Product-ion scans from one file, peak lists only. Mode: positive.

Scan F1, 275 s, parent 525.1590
525.1655   100, 453.1458   2, 311.1442   1, 285.0593   4, 284.0872   4, 283.0828   21, 281.1527   1, 267.0474   1, 266.0775   1, 265.1594   4, 265.0731   10, 263.1423   2, 247.1472   3, 235.1474   1, 120.0821   1

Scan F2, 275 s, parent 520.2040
503.2312   7, 502.2280   13, 299.0452   6, 211.0623   8, 202.0510   5, 198.0853   6, 197.0824   52, 193.0511   5, 179.0716   8, 169.0868   6, 165.0563   8, 154.0600   9, 153.0559   100, 148.0406   29, 125.0612   24, 122.0614   6, 121.0294   10, 109.0649   7

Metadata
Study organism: Fungus from Brazilian amazon
Acquired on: Xevo G2-S QTof
Sample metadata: setting: Brazilian Amazon; method: Xevo G2-S QTof
Dataset: Metabolomic of Fungus from Brazilian amazon
